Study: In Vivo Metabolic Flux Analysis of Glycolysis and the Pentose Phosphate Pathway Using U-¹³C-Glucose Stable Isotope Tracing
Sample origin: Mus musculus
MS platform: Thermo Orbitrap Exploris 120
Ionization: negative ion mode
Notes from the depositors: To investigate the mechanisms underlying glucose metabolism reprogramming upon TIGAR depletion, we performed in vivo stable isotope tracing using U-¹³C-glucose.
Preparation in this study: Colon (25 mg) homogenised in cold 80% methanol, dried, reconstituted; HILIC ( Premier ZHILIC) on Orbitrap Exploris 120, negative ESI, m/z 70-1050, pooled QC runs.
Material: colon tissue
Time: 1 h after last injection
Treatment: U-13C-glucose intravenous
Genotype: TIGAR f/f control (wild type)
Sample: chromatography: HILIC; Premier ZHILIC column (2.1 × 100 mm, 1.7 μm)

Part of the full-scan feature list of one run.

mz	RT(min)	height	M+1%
233.0125	1.06	7.8e5	10
145.0870	1.06	3.0e5	-
85.0043	1.08	3.2e5	-
369.2282	1.09	6.8e5	-
139.0765	1.09	1.9e5	-
141.0170	1.09	4.5e5	-
112.0517	1.11	4.8e5	-
80.9168	1.11	2.2e5	-
218.9969	1.11	2.2e5	-
117.9287	1.11	2.1e5	-
175.0183	1.11	1.9e5	-
305.0666	1.11	1.7e5	-
217.0030	1.12	8.5e5	-
329.0852	1.12	3.3e5	-
141.0169	1.12	4.8e5	-
533.1862	1.12	4.6e5	25
348.0800	1.12	3.6e5	19
135.0442	1.12	2.3e5	-
541.1719	1.13	8.2e5	23
540.1758	1.13	2.2e5	-
408.1011	1.13	2.0e5	-
467.3015	1.13	7.9e5	-
366.0147	1.13	7.5e5	10
571.2888	1.13	4.0e5	30
112.0517	1.14	4.4e5	-
492.2579	1.14	2.1e5	31
134.8947	1.15	5.8e5	-
141.0170	1.15	5.2e5	-
489.2834	1.15	4.8e5	-
78.9189	1.15	2.2e5	-
505.2572	1.15	3.9e5	-
409.2867	1.15	3.0e5	-
549.2921	1.16	1.9e5	-
468.3048	1.17	2.4e5	-
285.2072	1.18	1.7e5	-
154.9474	1.19	4.5e5	-
503.2683	1.19	4.1e5	24
82.9541	1.20	6.1e5	-
85.0043	1.20	4.6e5	-
194.0129	1.21	1.1e6	-
